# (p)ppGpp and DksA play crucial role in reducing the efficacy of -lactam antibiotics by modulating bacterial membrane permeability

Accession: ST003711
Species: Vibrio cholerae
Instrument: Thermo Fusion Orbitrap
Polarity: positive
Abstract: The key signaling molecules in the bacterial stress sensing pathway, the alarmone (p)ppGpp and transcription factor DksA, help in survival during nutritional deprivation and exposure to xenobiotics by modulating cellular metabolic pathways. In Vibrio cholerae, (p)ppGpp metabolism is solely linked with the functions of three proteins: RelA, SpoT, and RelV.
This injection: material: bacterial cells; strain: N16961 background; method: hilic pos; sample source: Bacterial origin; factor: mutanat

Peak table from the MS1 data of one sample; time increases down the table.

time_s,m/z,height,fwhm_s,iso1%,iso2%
452,802.5200,5.8e5,19,11,-
452,732.4975,5.3e5,24,-,-
452,896.0021,5.1e5,23,20,-
452,843.5215,5.1e5,19,13,-
452,773.4990,4.2e5,23,13,-
452,297.2400,4.2e5,40,19,-
452,814.5007,3.9e5,23,-,-
452,937.0038,3.8e5,21,23,-
452,713.0074,3.0e5,24,-,-
452,925.5248,2.8e5,19,14,-
452,795.0105,2.7e5,23,-,-
452,978.0055,2.5e5,21,-,-
452,896.5039,2.3e5,23,-,-
452,691.9971,2.2e5,26,-,-
452,966.5266,2.0e5,16,19,-
452,937.5055,1.8e5,21,12,-
452,754.5107,1.3e5,23,-,-
452,836.5140,1.0e5,23,-,-
452,877.5156,9.6e4,19,-,-
452,959.0169,8.7e4,21,64,-
452,949.4859,7.3e4,24,-,-
452,467.1022,7.2e4,37,-,-
454,720.0150,1.8e6,19,15,-
454,638.0120,1.6e6,21,13,-
454,638.5138,5.3e5,21,40,-
454,966.0249,3.9e5,16,22,-
454,884.5230,3.8e5,17,-,-
454,283.2243,2.3e5,38,-,-
454,597.5123,2.3e5,21,-,-
454,556.0092,1.9e5,23,41,-
454,989.9864,9.6e4,31,-,-
457,530.9816,7.9e5,7,13,-
457,612.9846,5.6e5,7,14,-
457,575.9767,4.5e5,5,-,-
457,694.9877,3.9e5,7,-,-
457,616.9781,3.0e5,5,-,-
457,776.9910,2.9e5,5,-,-
457,657.9796,2.8e5,5,-,-
457,698.9810,2.5e5,5,-,-
457,739.9829,1.8e5,5,47,-
